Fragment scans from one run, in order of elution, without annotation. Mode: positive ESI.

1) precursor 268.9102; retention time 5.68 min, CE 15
110.9553 43
119.0488 53
123.1177 34
124.0216 32
124.9910 32
130.0539 100
130.0588 28
130.1723 60
131.9503 28
133.9813 43
135.1162 31
135.9788 49
144.0937 35
149.9063 45
150.9569 62
153.0013 38
153.8221 29
166.0790 31
168.9210 34
171.1186 29
172.0302 31
172.0777 55
175.0109 32
184.9919 52
191.0015 59
191.0428 56
195.0920 35
198.0926 41
200.9289 43
212.1289 32
225.1052 66
227.1811 50
231.0692 35
251.0560 34
253.0992 35
257.1204 34

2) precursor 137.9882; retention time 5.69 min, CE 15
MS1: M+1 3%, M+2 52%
100.9579 87
115.0541 100
137.9860 44

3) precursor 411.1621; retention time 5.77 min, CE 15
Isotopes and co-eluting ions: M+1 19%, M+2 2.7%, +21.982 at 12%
108.0463 63
119.0837 39
125.0052 41
131.0816 53
157.8971 91
160.1219 38
169.0421 62
181.0208 51
189.1263 47
199.0177 77
208.0740 46
217.0984 57
218.2103 32
219.0375 43
221.0682 34
228.9854 45
235.0264 54
235.1302 100
237.1472 55
239.1285 38
241.0180 39
243.1728 49
248.0899 63
251.1971 34
269.1126 33
295.0538 37
296.7758 32
303.0548 39
306.8447 55
319.0421 54
335.2433 45
341.1403 37
344.1964 55
370.0452 42
375.2133 33
396.1706 80

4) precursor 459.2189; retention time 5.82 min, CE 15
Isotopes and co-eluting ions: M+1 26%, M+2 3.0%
114.0632 43
115.0436 71
119.0154 39
128.0608 57
167.1185 85
170.0702 48
187.0882 48
191.1049 49
196.0706 43
203.9645 43
204.0988 69
204.2167 56
205.1111 100
215.8648 62
220.9859 46
226.0654 82
233.9316 59
236.0829 69
240.8764 59
247.1570 69
250.0413 44
266.0987 46
276.0695 59
282.1781 49
283.0838 97
283.1886 74
311.0511 44
312.0348 43
333.2224 46
357.2386 54
381.1250 54
391.1484 56
400.1384 43
407.1756 41
420.1663 44
437.2353 46

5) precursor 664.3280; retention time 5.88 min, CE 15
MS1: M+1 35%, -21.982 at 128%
150.0538 32
173.1333 28
199.0724 28
199.1513 46
235.1345 30
244.0527 46
247.1450 35
280.9826 46
281.0926 31
300.9926 32
317.6773 59
324.1176 32
325.1921 28
331.2207 32
413.2577 33
434.1343 60
442.9963 38
458.3492 28
470.2784 34
470.2865 36
487.2862 29
488.2923 75
488.3018 45
489.3059 59
491.3352 46
511.1854 35
536.1340 32
545.0929 30
604.3715 38
605.3724 32
632.6345 29
634.8096 59
652.6944 31
660.9317 100
664.3192 56
664.3297 29

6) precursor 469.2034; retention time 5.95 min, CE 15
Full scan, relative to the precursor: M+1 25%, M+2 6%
293.1718 100
294.1691 5
294.1767 18
295.1804 5
296.1292 3
297.1686 4
345.1835 3
348.2207 4
466.2195 4
469.2025 5

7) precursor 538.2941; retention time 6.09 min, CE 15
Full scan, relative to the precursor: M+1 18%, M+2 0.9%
105.0685 11
121.0676 14
150.0322 14
200.0677 16
251.0372 7
254.7347 8
256.0891 9
267.0337 37
267.0396 44
269.9938 10
283.0008 15
290.0828 8
300.0076 11
302.0940 10
315.0920 8
321.0051 10
325.1375 9
345.0981 8
346.0658 10
346.1642 10
362.7967 8
363.0884 7
363.1798 9
363.2567 8
365.1487 8
365.1966 10
365.2693 8
408.0421 8
422.9826 10
438.1830 7
438.2511 7
501.6812 7
507.1624 8
518.4132 7
522.4747 10
538.2961 100

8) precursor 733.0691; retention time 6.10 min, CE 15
107.0827 31
161.1334 39
197.1034 32
235.7339 31
241.1479 36
253.1163 29
273.1136 38
310.1961 39
311.0788 38
312.0822 26
315.1010 32
319.1399 25
327.1483 57
340.0114 34
375.9969 28
381.0357 25
386.0800 29
386.2083 37
417.2717 100
439.0377 39
448.9232 31
450.0833 28
458.3088 45
467.8930 34
469.2449 29
494.6819 38
500.1269 25
504.2683 46
506.6573 35
513.3260 66
517.1899 25
520.2371 28
542.1215 62
563.9456 40
631.4275 26
728.3829 27

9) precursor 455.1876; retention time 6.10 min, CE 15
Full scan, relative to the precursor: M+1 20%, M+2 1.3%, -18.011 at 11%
105.0342 7
177.0232 3
237.1198 4
279.1565 100
279.1940 15
280.1610 16
281.0086 5
281.1732 3
283.0057 21
301.0113 4
342.0177 24
354.0186 14
420.4737 18
455.1881 18

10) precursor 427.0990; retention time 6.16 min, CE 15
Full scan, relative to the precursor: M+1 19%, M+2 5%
107.0480 27
121.0652 37
125.0953 25
144.0790 25
145.0197 27
147.1143 29
151.0379 27
169.1048 22
171.0708 34
175.0089 25
175.1438 23
179.1059 27
183.1149 23
194.2023 22
197.0910 33
197.1337 25
207.0648 32
216.0366 32
232.0373 25
235.0978 100
247.0651 36
253.1389 43
253.1761 51
254.0748 32
270.0599 36
279.1115 22
283.2044 22
302.1711 47
320.1812 28
337.2548 24
339.9442 27
346.1480 25
347.0884 32
349.1471 26
387.1633 22
389.2236 38

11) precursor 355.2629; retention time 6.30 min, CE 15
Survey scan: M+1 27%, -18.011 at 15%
115.0545 32
116.0514 38
124.0925 23
133.1038 51
135.1177 34
135.1217 25
137.0600 22
143.0890 28
147.1187 23
148.1202 23
155.0057 27
155.0847 22
159.1170 44
160.9665 43
169.1021 24
174.0962 21
178.0997 24
181.1060 24
189.0572 59
190.0484 23
205.9254 38
207.1546 24
213.0914 29
215.0030 35
218.2545 24
224.0589 26
232.1159 24
242.0474 28
249.1671 29
267.9215 31
281.1037 21
282.0863 27
292.0883 22
304.1823 21
308.1021 29
355.2673 100

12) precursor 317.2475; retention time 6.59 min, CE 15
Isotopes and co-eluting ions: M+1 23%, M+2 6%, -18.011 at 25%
105.0710 79
107.0485 40
107.0871 60
108.0571 34
124.0776 34
139.0739 35
142.0794 40
148.0517 36
150.1021 37
155.0890 90
157.1039 37
159.1169 37
161.0581 100
161.0968 42
161.1319 50
165.0900 42
169.0970 46
170.0674 35
171.1175 54
173.0964 77
176.0650 50
181.0381 48
184.0757 34
187.0826 38
191.1433 71
199.1469 47
200.0813 46
201.0908 40
213.1553 53
233.0245 68
242.0548 38
248.0903 36
253.1971 76
260.1753 34
299.1980 52
303.1252 41

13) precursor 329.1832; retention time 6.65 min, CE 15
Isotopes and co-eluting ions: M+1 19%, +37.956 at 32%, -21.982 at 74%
105.0701 42
110.9757 54
115.0866 39
117.0669 41
129.0693 56
132.9053 83
135.0816 35
141.0208 57
144.0961 100
146.0605 60
155.0847 45
158.0806 45
159.1170 37
168.1427 49
173.0303 62
173.0562 45
184.0769 45
185.0567 46
187.1141 38
192.0362 40
199.0812 38
217.0455 41
221.1075 41
228.1222 35
235.1237 41
237.0910 39
237.1217 41
245.0883 73
249.8309 35
262.8618 35
282.1087 37
289.0722 59
290.1446 48
293.6798 40
297.1131 44
329.1817 88

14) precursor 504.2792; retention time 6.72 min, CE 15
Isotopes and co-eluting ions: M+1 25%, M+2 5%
175.1179 5
224.0491 3
327.1397 6
328.1835 4
328.1913 5
329.1713 100
329.2117 3
330.1771 18
330.2061 4
331.1733 6
504.2781 9

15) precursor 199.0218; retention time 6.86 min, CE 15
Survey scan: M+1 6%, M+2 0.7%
105.0710 100
110.9987 43
111.0479 28
112.0002 39
112.9970 26
113.9673 29
115.9667 35
116.0583 33
117.9604 20
119.0846 23
128.0605 32
129.0685 28
130.0736 22
131.0880 43
143.0630 42
143.0840 29
144.0910 41
145.1028 23
157.0865 52
157.9807 23
159.0826 20
159.1199 45
160.1188 35
165.9741 26
169.0616 20
170.1075 55
171.0782 24
171.1184 35
182.9479 25
183.0875 36
184.0622 36
194.8304 46

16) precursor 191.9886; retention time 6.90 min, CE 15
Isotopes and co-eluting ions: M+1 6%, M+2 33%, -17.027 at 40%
111.0009 22
115.0537 44
116.1080 36
121.0679 41
128.0627 30
130.0018 100
130.0800 69
135.0430 23
136.8505 23
138.0649 24
139.1142 22
143.9900 33
151.0512 19
155.0898 22
161.1108 27
166.0518 20
175.1104 24
178.0791 21
184.1115 26

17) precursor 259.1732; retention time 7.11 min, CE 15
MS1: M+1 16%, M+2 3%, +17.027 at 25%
105.0680 40
115.0530 81
117.0717 33
118.0780 44
120.0789 47
130.9279 51
131.0530 38
132.9059 46
134.1319 40
136.9321 30
136.9705 60
137.0277 44
139.8644 47
145.0771 28
146.0005 35
149.1348 96
153.0583 56
160.1156 26
169.0687 49
173.1342 54
174.0898 77
175.0805 100
177.0582 39
182.0780 52
185.0948 72
185.1288 35
186.0899 35
194.0828 61
201.8852 60
211.0781 30
212.0897 30
216.0755 37
216.1753 33
224.1163 39
230.0938 60
231.1461 42

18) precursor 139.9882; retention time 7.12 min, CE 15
113.2907 41
115.0538 62
124.3432 100

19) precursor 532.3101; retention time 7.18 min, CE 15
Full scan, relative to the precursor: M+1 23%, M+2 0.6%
110.1206 7
136.9217 25
150.9651 8
175.1484 6
177.1640 7
195.1746 23
208.9991 6
243.0516 6
273.0785 6
293.1615 6
293.1765 6
307.1629 7
310.2076 6
311.1709 16
311.1942 10
321.2637 15
322.1301 6
325.9818 9
329.1786 18
344.1388 7
355.2522 7
356.2873 6
357.2053 8
358.1688 6
359.1106 16
359.2196 48
359.2534 9
409.1339 52
410.0395 8
410.1383 19
411.1318 8
415.0345 8
429.1464 10
466.7066 10
484.8783 11
532.3117 100

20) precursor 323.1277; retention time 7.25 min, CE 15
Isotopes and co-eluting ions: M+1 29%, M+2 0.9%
105.0344 100
107.0844 35
108.0481 78
112.0083 28
119.0842 29
120.0813 37
124.0632 51
133.1003 55
134.1054 40
135.0946 35
153.0027 35
157.0668 63
173.1363 29
180.8649 45
181.1848 31
183.1175 46
186.8929 34
187.0724 54
189.9366 34
193.0977 50
205.1194 29
215.1773 55
227.8821 35
231.1060 37
242.1081 57
243.9927 32
245.0565 29
249.1614 34
250.0072 40
261.2134 48
262.0925 45
263.0597 43
265.1035 31
267.8453 52
287.0973 42
308.0790 57

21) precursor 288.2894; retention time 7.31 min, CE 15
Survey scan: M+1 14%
106.0851 10
107.0825 8
115.0552 8
119.0156 9
132.9059 6
133.0647 6
145.0987 6
146.0992 8
151.1364 11
155.0874 12
159.0731 11
160.0409 8
166.9642 5
177.0764 8
178.9115 9
183.0791 10
192.0634 8
199.0986 12
202.0770 7
203.0826 8
207.1390 13
209.0815 12
215.9868 14
229.0715 9
233.1225 7
242.2449 6
242.2516 6
247.1738 7
247.1825 6
248.1791 9
261.0819 7
261.1859 18
272.1656 6
273.1841 14
276.0921 14
288.2870 100

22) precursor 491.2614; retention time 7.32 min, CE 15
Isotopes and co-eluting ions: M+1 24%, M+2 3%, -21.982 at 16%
113.1014 31
128.0579 41
131.0828 76
134.0573 47
135.0664 35
135.1185 31
159.1198 67
178.0892 43
183.0422 69
194.8670 49
200.0123 31
209.1190 35
228.0413 51
230.0852 49
239.0576 39
243.7383 67
248.9820 37
251.1836 55
257.1135 55
261.0282 47
271.2038 37
279.2303 75
315.2004 67
316.0366 37
316.2000 49
317.1779 53
317.2173 69
350.1600 78
364.6862 69
369.2154 37
376.2853 45
393.0876 47
413.1620 49
420.1277 45
474.3657 100
491.2618 47

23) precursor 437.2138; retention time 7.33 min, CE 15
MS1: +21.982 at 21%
113.0968 29
115.0537 69
119.0150 42
121.1023 26
123.0582 32
145.0672 38
149.1291 29
165.0560 28
185.1335 32
187.1453 42
191.1063 32
195.1331 57
199.0273 51
199.0845 35
223.0737 29
233.1141 31
236.2210 49
239.1285 35
242.0395 32
244.1708 29
256.2137 29
259.0905 83
271.1638 35
300.8640 26
307.8333 29
325.9341 35
331.0800 46
336.0556 57
340.1163 100
381.1064 40
381.3192 42
383.1519 34
419.2484 43
419.2570 32
419.3871 38
437.2094 28

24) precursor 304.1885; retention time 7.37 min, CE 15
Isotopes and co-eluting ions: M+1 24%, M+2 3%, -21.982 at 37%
105.0021 24
108.1231 32
111.9686 24
115.0408 53
118.0665 24
131.0481 52
137.0693 44
142.0660 40
152.8656 65
156.0961 44
156.8917 48
161.1138 60
161.1304 37
171.0150 39
171.1199 24
176.9978 65
183.1194 24
190.9346 26
192.8824 24
207.0116 23
207.8813 39
208.7968 24
209.8772 24
217.7815 42
221.0236 53
223.1332 35
225.1638 100
227.8874 32
242.0190 27
260.1647 39
269.9563 32
288.1072 42

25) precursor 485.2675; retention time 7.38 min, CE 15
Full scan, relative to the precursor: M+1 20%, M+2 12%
109.1002 26
133.0127 56
140.0726 53
151.1989 23
162.1121 40
163.1140 22
165.0541 22
171.8161 22
184.1243 24
205.0713 23
214.8627 28
217.0318 34
222.0857 70
223.1030 30
271.1281 26
286.7863 21
307.1889 26
308.2258 26
309.1984 21
310.2388 21
310.7980 23
311.1944 50
311.2013 43
311.7436 30
318.0953 22
356.0379 27
365.1472 100
368.1171 29
375.2021 27
387.7808 31
422.1665 30
426.1952 35
444.7883 27
462.1451 57
477.2137 26
485.2743 23

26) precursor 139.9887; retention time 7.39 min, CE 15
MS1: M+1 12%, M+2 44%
139.1207 100

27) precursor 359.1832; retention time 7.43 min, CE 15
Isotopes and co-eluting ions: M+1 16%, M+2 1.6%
105.0716 70
120.0909 36
121.0942 34
121.1000 37
133.0979 42
133.1021 55
136.9203 37
143.0846 37
147.0455 34
147.1171 27
148.1155 43
150.1357 32
150.8054 44
155.0847 34
163.1090 24
173.1359 28
185.1312 26
187.1474 38
189.1235 32
202.1616 28
212.1541 43
216.1815 29
226.1331 38
244.2923 25
253.8288 29
258.1046 34
259.1010 42
264.1241 25
269.1919 46
273.1634 39
293.0895 35
301.1711 29
314.2319 39
341.1732 33
359.1791 100
359.1870 28

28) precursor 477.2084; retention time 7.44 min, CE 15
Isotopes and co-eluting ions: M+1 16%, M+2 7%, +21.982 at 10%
106.0293 27
108.9614 8
118.0681 13
123.0556 100
124.0627 7
146.0587 13
158.0576 6
162.0558 9
163.0550 19
163.0950 7
170.9290 12
207.1730 10
258.2221 27
269.0743 7
284.2021 12
285.2018 18
286.2170 46
287.2151 8
302.2147 48
303.1932 9
304.2290 80
305.1727 8
308.2018 8
312.1906 8
312.2000 8
329.2185 8
330.2042 21
331.2096 10
347.2322 54
348.2330 13
360.1406 6
380.4235 7
389.1417 6
390.1350 9
401.1938 6
477.2097 45

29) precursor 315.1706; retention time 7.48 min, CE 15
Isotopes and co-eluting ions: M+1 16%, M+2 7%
105.0721 79
126.9699 32
129.0712 43
133.1015 28
145.0756 38
145.1031 43
147.0756 28
150.1010 57
160.0945 100
166.0789 68
169.1034 38
190.0894 49
210.1286 41
211.8679 43
214.9139 38
215.0309 30
233.0993 62
233.8303 38
243.1169 47
271.1186 28
278.1819 26
298.1970 49

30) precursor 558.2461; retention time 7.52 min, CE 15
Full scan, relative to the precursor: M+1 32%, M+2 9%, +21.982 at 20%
142.9404 57
148.9816 12
175.1093 10
186.0316 9
193.7762 21
199.0137 10
246.0044 8
266.8027 7
349.2904 8
357.1273 9
360.2816 7
366.1711 7
368.1517 8
376.8113 9
384.2425 10
389.0103 12
398.8635 8
426.1548 8
437.6912 8
438.2974 100
439.2934 9
439.3005 26
447.3013 11
451.1876 9
460.2662 11
460.2767 13
462.8580 8
478.2932 12
480.2999 8
488.3109 9
491.1588 15
499.0817 11
512.6636 10
546.9860 11
558.2383 8
558.2505 13

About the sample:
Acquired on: Waters SYNAPT G2-S
